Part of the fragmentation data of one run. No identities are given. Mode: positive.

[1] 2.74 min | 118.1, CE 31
<m_z>72.1</m_z>
<I>100</I>

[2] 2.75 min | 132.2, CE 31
<m_z>86.2</m_z>
<I>100</I>

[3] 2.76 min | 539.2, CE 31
<m_z>377.2</m_z>
<I>100</I>

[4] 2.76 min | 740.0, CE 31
<m_z>235.3 263.1 569.2 578.1 623.2 644.8 645.7 663.8 664.5 670.0 673.6 674.2 675.1 681.2 681.9 687.4 698.9 730.8</m_z>
<I>20 15 10 7 7 100 8 9 8 22 6 64 25 17 20 22 11 6</I>

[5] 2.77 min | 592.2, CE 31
<m_z>235.2 263.1 426.0 427.0 430.2 434.9 448.8 483.9 504.0 511.5 512.5 513.4 516.1 552.4 553.0 566.9 569.2 578.1</m_z>
<I>24 26 10 7 6 9 27 100 7 29 12 8 7 6 9 8 12 8</I>

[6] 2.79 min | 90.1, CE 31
<m_z>58.4 60.1 60.9 61.8 72.1 90.1</m_z>
<I>5 2 7 100 86 3</I>

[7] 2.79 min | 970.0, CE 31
<m_z>896.9 916.6 921.2 922.6 925.5 926.2 929.5 930.3 936.7 937.5 938.5 940.5 943.1 944.0 947.4 954.6 957.7 959.2</m_z>
<I>17 15 13 16 16 37 44 30 16 14 13 44 23 100 26 14 31 17</I>

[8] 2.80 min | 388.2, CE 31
<m_z>371.2</m_z>
<I>100</I>

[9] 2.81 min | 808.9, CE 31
<m_z>708.6 764.4 770.6 771.9 775.0 776.7 779.2 781.1 784.0 786.6 787.3 789.0 789.7 792.1 795.3 796.8 798.1 799.5</m_z>
<I>13 13 11 15 38 15 11 21 58 100 24 18 17 14 25 24 27 17</I>

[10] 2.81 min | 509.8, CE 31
<m_z>177.1 178.2 205.1 206.1 333.1 334.2 350.1 449.4 450.3 454.4 455.2 458.8 462.0 490.7 493.3 495.7 497.1 501.3</m_z>
<I>26 4 29 4 18 2 4 7 2 100 5 75 2 2 5 6 3 7</I>

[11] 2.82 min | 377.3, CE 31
<m_z>243.1 244.1 359.2 360.3</m_z>
<I>100 12 13 2</I>

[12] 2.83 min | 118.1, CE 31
<m_z>72.1</m_z>
<I>100</I>

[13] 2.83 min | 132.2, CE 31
<m_z>86.1</m_z>
<I>100</I>

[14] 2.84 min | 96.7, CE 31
<m_z>55.2 67.1 68.3 69.2 79.2</m_z>
<I>35 10 4 76 100</I>

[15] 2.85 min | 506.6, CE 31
<m_z>177.1 178.1 205.0 206.1 333.1 334.3 350.2 446.3 449.2 450.9 451.8 455.3 456.3 476.4 488.5 495.1 497.5</m_z>
<I>27 4 29 2 18 2 3 2 5 100 5 98 4 3 6 2 14</I>

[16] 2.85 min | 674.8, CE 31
<m_z>205.0 333.2 430.4 495.0 542.8 558.0 564.0 594.9 599.6 600.6 601.3 605.4 606.5 628.9 631.7 656.0 662.8 663.5</m_z>
<I>6 9 6 10 9 6 33 33 8 100 65 5 20 13 10 8 19 6</I>

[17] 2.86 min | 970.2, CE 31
<m_z>893.3 897.0 900.5 924.3 926.0 929.6 930.2 936.7 940.2 941.1 943.9 944.6 946.8 947.5 954.0 955.0 957.8 959.7</m_z>
<I>20 31 19 20 44 47 34 27 59 21 100 27 19 28 15 16 27 29</I>

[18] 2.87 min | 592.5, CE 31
<m_z>217.1 245.0 359.1 416.2 484.0 527.1 528.1 531.4 545.0 546.1 553.4 554.8 559.3 560.5 563.3 566.3 579.2 583.5</m_z>
<I>6 18 3 7 6 12 5 24 3 4 9 4 100 4 7 4 37 39</I>

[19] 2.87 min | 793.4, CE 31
<m_z>377.3 431.3 448.1 476.2 644.8 663.7 681.5 687.4 735.9 736.5 739.7 740.7 755.3 756.0 768.4 774.2 775.5 780.0</m_z>
<I>36 18 21 23 100 16 26 15 16 24 86 13 56 24 17 12 9 16</I>

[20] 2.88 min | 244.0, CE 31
<m_z>198.0 199.0 226.9</m_z>
<I>100 7 10</I>

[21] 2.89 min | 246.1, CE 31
<m_z>199.0 200.0 201.0 229.0</m_z>
<I>8 100 7 11</I>

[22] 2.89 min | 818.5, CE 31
<m_z>478.2 559.2 577.2 630.3 644.9 664.2 681.3 682.0 699.2 755.3 755.9 763.6 764.6 768.2 768.8 793.1 793.8 805.0</m_z>
<I>24 27 20 16 100 13 13 13 11 36 24 30 15 88 59 36 67 11</I>

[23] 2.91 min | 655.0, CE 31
<m_z>377.2 478.1 483.9 511.5 559.2 560.4 566.8 577.2 595.5 606.0 611.4 614.6 615.3 623.5 627.7 630.5 644.2 644.9</m_z>
<I>4 5 17 9 8 5 7 7 6 5 3 7 4 5 8 6 8 100</I>

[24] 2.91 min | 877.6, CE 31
<m_z>518.0 649.6 665.7 693.3 716.8 720.5 726.5 727.3 791.9 805.9 813.7 824.8 830.8 831.5 832.8 841.0 853.2 863.1</m_z>
<I>42 21 28 67 26 14 100 15 71 12 13 41 43 18 25 45 12 17</I>

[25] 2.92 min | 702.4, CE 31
<m_z>396.1 518.0 523.1 567.4 600.5 605.4 644.1 650.1 661.5 664.5 665.2 666.1 666.9 682.4 683.9 684.7 687.4 693.1</m_z>
<I>5 16 5 5 8 6 5 5 5 7 100 44 10 14 19 6 9 13</I>

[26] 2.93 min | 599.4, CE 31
<m_z>217.1 245.1 341.1 416.2 493.2 500.2 529.9 533.9 538.4 546.2 562.4 563.2 566.4 568.7 569.7 579.9 586.1 590.6</m_z>
<I>6 13 4 7 8 3 3 7 22 5 6 7 4 100 8 5 31 35</I>

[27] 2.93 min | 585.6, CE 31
<m_z>345.8 433.4 444.3 466.5 494.1 518.1 519.1 520.3 533.6 536.1 536.9 538.2 540.7 542.8 545.0 545.9 551.1 567.6</m_z>
<I>24 14 29 14 7 100 14 23 7 8 15 39 19 7 25 10 6 8</I>

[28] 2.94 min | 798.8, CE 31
<m_z>563.2 606.6 673.3 674.4 675.3 691.3 711.7 717.4 718.3 739.6 752.8 753.8 754.7 760.4 774.7 781.2 786.7 787.4</m_z>
<I>18 19 17 28 14 31 36 69 17 19 29 31 32 36 15 22 57 100</I>

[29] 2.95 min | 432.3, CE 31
<m_z>415.2</m_z>
<I>100</I>

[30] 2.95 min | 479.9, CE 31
<m_z>217.2 245.0 259.5 268.2 282.1 319.7 329.0 332.1 337.7 346.2 346.8 416.1 426.8 431.2 449.3 454.3 459.0 469.2</m_z>
<I>3 7 4 12 3 3 3 5 20 54 17 10 100 3 5 9 14 9</I>

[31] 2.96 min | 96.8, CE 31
<m_z>55.1 67.1 69.0 79.0</m_z>
<I>55 16 91 100</I>

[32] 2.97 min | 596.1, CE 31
<m_z>217.2 245.0 359.1 416.2 488.8 530.4 535.0 546.2 557.6 558.3 562.8 564.0 565.0 567.2 571.8 576.5 582.7 586.9</m_z>
<I>8 14 3 6 8 8 20 5 5 6 10 100 6 4 2 4 34 42</I>

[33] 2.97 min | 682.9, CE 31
<m_z>235.2 263.0 334.2 449.3 493.4 550.1 568.6 569.5 578.3 605.0 605.7 608.1 611.2 612.6 617.1 648.7 660.5 673.7</m_z>
<I>40 38 10 11 10 11 100 12 10 10 36 9 15 22 46 12 37 10</I>

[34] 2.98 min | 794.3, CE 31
<m_z>543.2 563.2 674.3 691.2 706.6 707.4 712.7 713.4 732.1 742.4 748.4 749.5 750.2 755.8 767.6 776.5 782.4 783.4</m_z>
<I>20 15 20 16 17 19 45 20 16 13 26 29 14 33 16 18 100 17</I>

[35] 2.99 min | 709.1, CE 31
<m_z>220.2 237.1 336.2 465.3 495.3 496.3 578.3 658.8 659.5 664.7 665.3 670.8 675.6 676.3 679.3 692.7 696.7 697.4</m_z>
<I>13 58 46 15 100 21 24 23 17 19 39 18 49 24 16 14 23 20</I>

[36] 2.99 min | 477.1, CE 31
<m_z>217.1 225.4 245.0 259.4 268.3 290.7 323.9 328.9 332.2 337.8 346.1 346.9 416.0 423.3 426.9 451.1 455.2 466.4</m_z>
<I>4 4 7 5 12 4 4 5 6 29 45 22 8 100 5 11 14 11</I>

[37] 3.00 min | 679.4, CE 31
<m_z>235.2 263.0 449.1 543.0 558.0 564.0 578.1 595.0 600.8 601.5 606.8 609.3 610.0 613.7 655.6 668.4 669.2 670.1</m_z>
<I>53 37 15 9 11 100 7 7 37 14 10 24 7 42 14 24 11 12</I>

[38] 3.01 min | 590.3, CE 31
<m_z>217.2 245.1 416.2 480.9 524.4 528.3 529.2 531.3 546.2 552.4 556.3 557.6 563.2 564.2 566.8 576.9 581.1 581.9</m_z>
<I>8 13 6 7 3 3 24 4 4 4 100 4 11 4 4 21 24 5</I>

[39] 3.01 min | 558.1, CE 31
<m_z>181.2 217.2 245.2 319.3 416.2 438.2 467.4 492.5 497.0 497.8 500.1 513.6 528.2 529.4 544.9 546.1 549.1 550.3</m_z>
<I>4 11 21 4 8 14 5 5 20 5 4 100 4 4 36 5 41 57</I>

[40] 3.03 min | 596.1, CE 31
<m_z>217.1 245.1 416.1 488.4 518.0 528.2 535.0 558.1 562.3 563.2 563.9 564.5 568.7 569.5 582.0 582.8 586.0 587.0</m_z>
<I>15 33 7 9 7 8 38 10 13 14 100 30 81 12 21 39 26 61</I>

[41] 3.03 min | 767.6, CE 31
<m_z>521.0 556.5 561.6 570.5 605.9 644.7 663.4 670.3 674.3 681.9 687.5 699.0 727.9 736.4 737.4 755.4 756.4 757.3</m_z>
<I>34 15 16 44 13 68 22 21 35 28 26 21 22 52 13 100 33 13</I>

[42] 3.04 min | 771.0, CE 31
<m_z>452.4 600.1 608.4 609.4 649.6 684.2 693.4 694.4 699.4 707.4 717.0 718.0 720.5 724.0 724.7 725.9 726.6 746.1</m_z>
<I>3 4 13 3 5 5 41 8 4 3 34 7 6 8 6 13 100 6</I>

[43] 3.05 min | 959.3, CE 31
<m_z>644.5 755.4 813.6 830.4 836.5 853.2 874.7 887.0 888.5 892.7 898.6 915.6 920.0 920.7 924.5 942.1 944.7 945.8</m_z>
<I>39 35 35 44 42 56 47 44 51 43 77 54 100 71 55 67 37 53</I>

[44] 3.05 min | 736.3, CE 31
<m_z>377.2 431.3 448.2 459.1 476.2 547.2 564.3 568.6 569.4 605.3 611.2 678.2 679.3 682.9 711.2 717.4 718.4 722.8</m_z>
<I>57 30 26 22 36 24 24 89 26 26 28 21 67 78 33 100 21 28</I>

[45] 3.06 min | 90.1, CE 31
<m_z>57.0 60.9 61.9 72.0 90.2</m_z>
<I>6 24 100 90 2</I>

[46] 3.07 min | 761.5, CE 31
<m_z>377.3 478.1 559.3 560.3 568.6 577.2 605.6 611.2 630.3 660.3 679.4 706.8 711.2 711.9 717.4 718.3 745.9 748.3</m_z>
<I>11 22 38 16 93 22 39 16 15 17 53 27 100 39 66 11 11 20</I>

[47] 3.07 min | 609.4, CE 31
<m_z>201.1 478.2 495.6 509.8 532.3 538.5 559.3 560.1 565.5 566.3 568.7 570.3 577.2 590.6 595.0 595.7 599.1 599.8</m_z>
<I>8 9 10 7 10 20 14 9 9 7 100 7 17 7 27 7 35 25</I>

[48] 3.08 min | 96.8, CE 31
<m_z>55.1 67.1 68.1 69.1 79.1 97.1</m_z>
<I>50 5 4 75 100 3</I>

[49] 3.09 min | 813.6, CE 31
<m_z>389.9 537.4 600.2 649.5 664.3 684.1 693.5 699.1 717.1 720.4 726.5 766.2 766.8 778.4 779.4 788.6 791.1 792.0</m_z>
<I>3 4 6 5 4 4 47 6 32 9 100 7 9 16 6 5 39 15</I>

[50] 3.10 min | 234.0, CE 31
<m_z>217.1</m_z>
<I>100</I>

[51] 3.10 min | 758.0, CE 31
<m_z>460.2 478.2 559.2 560.2 563.9 564.9 577.3 600.7 601.4 606.6 674.7 703.3 704.3 707.8 709.0 712.7 744.3 745.3</m_z>
<I>10 23 29 16 56 12 25 17 11 14 34 30 13 100 10 53 31 12</I>

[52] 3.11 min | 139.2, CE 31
<m_z>81.1 83.0 93.1 95.1 107.1 110.1 111.1 112.2 120.2 121.1 122.0 125.0 139.2</m_z>
<I>3 9 5 3 9 10 44 6 2 100 3 3 63</I>

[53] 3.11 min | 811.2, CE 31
<m_z>624.3 743.0 744.3 745.4 750.0 760.4 761.4 765.3 771.1 776.7 779.8 783.2 784.5 788.4 790.8 792.1 797.8 800.3</m_z>
<I>57 100 70 47 62 63 84 44 58 88 58 42 79 69 65 51 49 74</I>

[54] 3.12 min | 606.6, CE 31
<m_z>201.0 478.1 492.1 506.3 532.5 534.9 555.0 559.2 560.1 562.8 564.1 567.1 577.2 578.3 591.3 591.9 594.8 595.7</m_z>
<I>8 12 13 9 8 23 9 15 8 18 100 13 25 9 9 20 35 24</I>

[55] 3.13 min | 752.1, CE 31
<m_z>460.2 478.1 556.0 556.7 559.3 560.2 577.3 593.2 630.3 631.3 648.6 667.0 697.9 702.1 705.1 733.3 741.9 742.9</m_z>
<I>17 25 48 61 27 19 36 31 19 18 16 30 25 100 80 15 44 16</I>

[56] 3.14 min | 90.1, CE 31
<m_z>56.8 58.2 61.4 62.1 72.0 73.1 90.2</m_z>
<I>4 2 48 53 100 3 6</I>

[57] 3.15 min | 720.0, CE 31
<m_z>377.2 450.2 460.0 478.2 513.4 514.0 550.4 559.2 560.2 577.2 624.4 630.1 648.3 656.7 662.3 665.5 670.1 705.4</m_z>
<I>15 11 9 31 35 26 24 40 19 28 22 14 9 11 50 14 100 46</I>

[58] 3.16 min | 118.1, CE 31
<m_z>72.1</m_z>
<I>100</I>

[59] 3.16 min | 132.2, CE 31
<m_z>86.2</m_z>
<I>100</I>

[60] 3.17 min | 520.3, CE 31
<m_z>503.2</m_z>
<I>100</I>

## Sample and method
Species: Rattus norvegicus
MS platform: Thermo Q Exactive Orbitrap
Method: positive mode, reversed phase C18-PFP
Material: brain tissue
Sample: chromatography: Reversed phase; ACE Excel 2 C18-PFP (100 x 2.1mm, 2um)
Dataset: Cocaine administration and withdrawal
Accession: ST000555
